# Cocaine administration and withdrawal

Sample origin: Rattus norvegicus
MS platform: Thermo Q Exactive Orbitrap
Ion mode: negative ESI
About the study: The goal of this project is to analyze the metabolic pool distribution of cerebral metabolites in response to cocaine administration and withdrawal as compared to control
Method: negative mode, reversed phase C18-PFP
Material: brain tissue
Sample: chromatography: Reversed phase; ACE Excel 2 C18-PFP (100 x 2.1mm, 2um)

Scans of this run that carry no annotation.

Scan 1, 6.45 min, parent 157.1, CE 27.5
(87.0, 1), (95.1, 3), (99.0, 1), (112.0, 2), (113.1, 5), (114.1, 1), (115.8, 1), (120.0, 1), (127.0, 1), (138.0, 1), (139.0, 7), (157.1, 100)

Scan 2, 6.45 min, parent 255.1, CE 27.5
(211.1, 6), (236.8, 100), (237.7, 5), (255.1, 24)

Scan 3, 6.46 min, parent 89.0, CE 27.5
(88.9, 100)

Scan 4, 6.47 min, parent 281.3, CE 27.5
(143.2, 7), (160.2, 8), (179.0, 7), (194.7, 9), (209.2, 5), (224.0, 7), (225.1, 10), (234.8, 11), (237.0, 43), (245.2, 12), (258.5, 18), (260.1, 17), (262.1, 71), (263.1, 100), (264.0, 12), (264.9, 5), (266.2, 6), (268.9, 14), (272.0, 60), (273.1, 8), (281.1, 18)

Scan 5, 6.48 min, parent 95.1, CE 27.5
(94.0, 6), (94.9, 100)

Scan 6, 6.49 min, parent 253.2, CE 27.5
(217.1, 4), (234.8, 100), (235.8, 11), (243.9, 9), (253.2, 12)

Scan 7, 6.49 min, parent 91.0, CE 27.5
(59.0, 6), (70.9, 8), (89.0, 2), (90.9, 100)

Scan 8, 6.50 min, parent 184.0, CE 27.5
(68.9, 12), (88.9, 51), (91.8, 6), (96.9, 16), (101.1, 4), (109.1, 25), (112.9, 7), (126.1, 9), (139.0, 90), (140.1, 27), (141.1, 19), (151.7, 9), (153.1, 10), (154.0, 5), (155.1, 22), (157.0, 6), (162.0, 7), (165.0, 100), (166.0, 22)

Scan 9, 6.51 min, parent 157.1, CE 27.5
(101.0, 1), (110.8, 1), (111.9, 2), (112.9, 8), (116.0, 1), (124.9, 1), (139.0, 7), (157.0, 100)

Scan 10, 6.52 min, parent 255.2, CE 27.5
(236.0, 16), (236.9, 100), (245.8, 9), (246.8, 7), (255.1, 33)

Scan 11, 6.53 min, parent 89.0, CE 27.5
(88.9, 100)

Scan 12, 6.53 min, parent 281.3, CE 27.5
(137.2, 10), (178.1, 16), (219.3, 7), (226.9, 5), (234.3, 12), (236.3, 31), (237.1, 37), (238.3, 10), (253.1, 17), (259.1, 9), (260.5, 4), (262.2, 26), (263.1, 100), (264.1, 25), (271.4, 89), (272.7, 37), (281.1, 24)

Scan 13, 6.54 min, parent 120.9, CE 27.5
(77.0, 3), (92.9, 2), (121.0, 100)

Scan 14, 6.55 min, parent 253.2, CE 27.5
(190.0, 5), (231.2, 8), (234.2, 22), (235.0, 100), (236.0, 12), (253.2, 27)

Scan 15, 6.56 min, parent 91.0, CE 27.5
(59.0, 6), (71.0, 9), (89.0, 2), (91.0, 100)

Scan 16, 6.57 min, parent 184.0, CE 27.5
(57.1, 6), (68.8, 6), (88.9, 33), (93.2, 8), (96.0, 6), (101.1, 13), (108.9, 12), (121.1, 5), (125.0, 24), (139.0, 97), (139.8, 13), (155.0, 9), (157.0, 8), (165.0, 100), (166.0, 25), (167.1, 9), (184.0, 12)

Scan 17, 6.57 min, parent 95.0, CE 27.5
(94.2, 15), (94.9, 100)

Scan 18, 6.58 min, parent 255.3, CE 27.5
(235.9, 11), (236.8, 100), (237.9, 5), (246.0, 11), (246.9, 9), (255.2, 32)

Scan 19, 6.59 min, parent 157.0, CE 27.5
(86.9, 2), (99.0, 1), (100.9, 1), (113.0, 10), (127.0, 1), (128.1, 2), (138.3, 2), (139.0, 8), (157.1, 100)

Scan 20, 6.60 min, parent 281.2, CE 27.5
(169.0, 12), (188.1, 15), (218.2, 4), (235.0, 7), (236.2, 8), (237.1, 11), (253.3, 8), (258.6, 29), (259.4, 14), (262.8, 100), (263.6, 14), (264.2, 18), (268.6, 7), (271.9, 90), (272.6, 10), (281.2, 35)

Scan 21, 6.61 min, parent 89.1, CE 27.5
(58.9, 1), (88.9, 100)

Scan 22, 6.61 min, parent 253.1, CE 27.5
(147.3, 5), (181.4, 4), (208.9, 12), (230.9, 9), (233.9, 7), (235.1, 100), (236.2, 7), (242.9, 9), (244.0, 4), (252.9, 34)

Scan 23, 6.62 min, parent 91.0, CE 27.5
(59.0, 6), (70.9, 9), (88.9, 3), (91.0, 100)

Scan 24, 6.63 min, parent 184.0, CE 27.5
(89.0, 44), (101.0, 12), (109.1, 11), (125.1, 9), (137.0, 5), (139.0, 100), (139.9, 17), (140.8, 11), (151.0, 4), (154.1, 8), (155.1, 5), (156.7, 5), (165.0, 49), (166.1, 14)

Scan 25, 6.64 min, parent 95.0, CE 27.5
(94.9, 100)

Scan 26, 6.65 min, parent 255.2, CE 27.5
(211.1, 5), (235.8, 18), (236.9, 100), (237.8, 5), (246.3, 8), (247.1, 9), (255.1, 34)

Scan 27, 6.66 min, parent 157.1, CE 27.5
(87.2, 1), (101.0, 1), (111.0, 1), (112.0, 1), (112.9, 9), (114.9, 1), (129.0, 1), (139.2, 8), (140.3, 2), (157.0, 100)

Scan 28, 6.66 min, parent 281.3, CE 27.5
(97.2, 11), (137.3, 6), (220.9, 5), (236.8, 25), (238.1, 13), (248.1, 4), (259.1, 10), (259.8, 7), (263.0, 100), (264.0, 4), (265.0, 6), (266.3, 7), (268.9, 9), (271.6, 21), (272.5, 15), (273.5, 6), (281.0, 4)

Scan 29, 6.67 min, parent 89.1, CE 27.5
(88.2, 9), (89.0, 100)

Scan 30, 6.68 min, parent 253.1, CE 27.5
(208.8, 13), (221.9, 6), (230.2, 9), (234.0, 17), (235.0, 100), (236.1, 8), (243.6, 9), (253.1, 16)

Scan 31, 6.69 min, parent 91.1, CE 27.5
(59.0, 5), (70.9, 6), (88.9, 6), (91.0, 100)

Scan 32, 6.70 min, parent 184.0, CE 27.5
(57.0, 5), (89.0, 41), (93.1, 5), (101.0, 8), (109.1, 13), (121.0, 11), (123.2, 13), (124.1, 8), (125.0, 6), (139.1, 100), (140.0, 9), (141.2, 6), (150.9, 6), (153.1, 7), (155.1, 6), (155.9, 10), (165.0, 61), (165.8, 17), (167.1, 6), (168.9, 8), (184.2, 4)

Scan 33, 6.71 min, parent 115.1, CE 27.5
(58.9, 1), (70.8, 1), (86.9, 1), (97.0, 1), (110.0, 1), (114.9, 100)

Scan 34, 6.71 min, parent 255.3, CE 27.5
(129.0, 5), (167.9, 5), (211.0, 6), (223.1, 5), (236.0, 10), (237.0, 100), (238.0, 10), (245.8, 14), (255.0, 68)

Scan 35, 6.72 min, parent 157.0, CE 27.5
(71.0, 1), (101.0, 2), (110.9, 1), (112.0, 1), (113.0, 7), (127.9, 1), (129.0, 1), (138.1, 1), (139.0, 9), (157.0, 100)

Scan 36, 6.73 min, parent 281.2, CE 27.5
(154.1, 8), (212.1, 4), (223.9, 7), (225.0, 7), (236.8, 34), (238.0, 10), (261.8, 26), (263.0, 100), (264.3, 6), (271.9, 17), (280.8, 44)

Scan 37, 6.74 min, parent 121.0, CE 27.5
(77.0, 3), (121.0, 100)

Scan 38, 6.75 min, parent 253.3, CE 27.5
(163.2, 4), (208.9, 10), (210.1, 6), (222.9, 4), (229.6, 8), (234.3, 10), (234.9, 100), (236.0, 8), (244.0, 11)

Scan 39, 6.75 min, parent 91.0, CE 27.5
(59.0, 6), (71.0, 8), (89.0, 4), (90.8, 100)

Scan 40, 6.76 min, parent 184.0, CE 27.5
(69.1, 10), (71.9, 5), (75.1, 5), (81.1, 5), (89.0, 44), (91.9, 9), (93.0, 18), (97.0, 10), (101.0, 21), (109.2, 11), (111.0, 8), (125.0, 28), (139.0, 96), (140.2, 26), (140.9, 22), (141.5, 18), (153.1, 15), (155.0, 7), (157.1, 9), (165.0, 100), (166.1, 37), (167.2, 7), (183.8, 9)

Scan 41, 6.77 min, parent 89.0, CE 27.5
(88.2, 7), (88.8, 100)

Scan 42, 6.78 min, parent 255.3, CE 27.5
(182.4, 4), (192.9, 5), (210.9, 7), (233.8, 11), (236.2, 19), (237.0, 100), (238.0, 7), (238.8, 5), (240.0, 4), (245.9, 12), (247.0, 8), (255.1, 54)

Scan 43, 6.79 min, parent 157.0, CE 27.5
(100.9, 1), (111.0, 1), (112.9, 9), (114.1, 1), (126.9, 1), (129.3, 1), (138.2, 2), (139.0, 4), (141.0, 2), (157.1, 100)

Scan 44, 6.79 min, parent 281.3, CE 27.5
(169.1, 21), (193.9, 9), (208.0, 4), (237.0, 24), (238.0, 18), (245.2, 16), (254.8, 11), (258.5, 34), (259.2, 20), (262.7, 100), (263.5, 12), (264.5, 9), (267.0, 6), (268.5, 21), (271.7, 28), (272.8, 31), (281.4, 39)

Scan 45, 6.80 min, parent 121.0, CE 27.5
(77.0, 3), (93.1, 2), (121.0, 100)

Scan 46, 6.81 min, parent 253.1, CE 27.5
(118.9, 4), (209.1, 10), (210.1, 6), (213.0, 5), (226.7, 6), (230.1, 12), (231.1, 5), (232.1, 5), (234.4, 31), (235.0, 100), (236.0, 7), (244.2, 13), (253.0, 25)

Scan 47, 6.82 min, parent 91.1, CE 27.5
(59.0, 6), (71.0, 9), (89.0, 4), (90.8, 100)

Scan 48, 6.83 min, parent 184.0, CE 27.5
(69.0, 16), (71.2, 5), (73.0, 6), (89.0, 63), (92.0, 8), (93.1, 4), (96.9, 12), (101.1, 6), (109.2, 31), (119.0, 7), (124.9, 10), (139.0, 79), (140.0, 29), (141.0, 19), (152.1, 5), (165.1, 100), (166.0, 21), (170.0, 11), (184.4, 7)

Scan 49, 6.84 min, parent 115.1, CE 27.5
(59.0, 1), (70.8, 3), (96.9, 2), (114.9, 100)

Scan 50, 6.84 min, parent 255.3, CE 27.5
(165.9, 4), (193.2, 4), (197.1, 8), (210.2, 5), (211.0, 17), (227.8, 4), (231.6, 11), (233.0, 6), (234.4, 4), (235.1, 5), (236.1, 12), (237.0, 93), (238.0, 11), (245.3, 21), (246.1, 35), (255.1, 100)

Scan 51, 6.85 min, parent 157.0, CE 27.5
(58.8, 2), (71.0, 1), (95.1, 1), (99.0, 1), (101.1, 4), (102.1, 1), (111.2, 1), (112.8, 12), (127.0, 1), (129.1, 1), (138.9, 5), (157.0, 100)
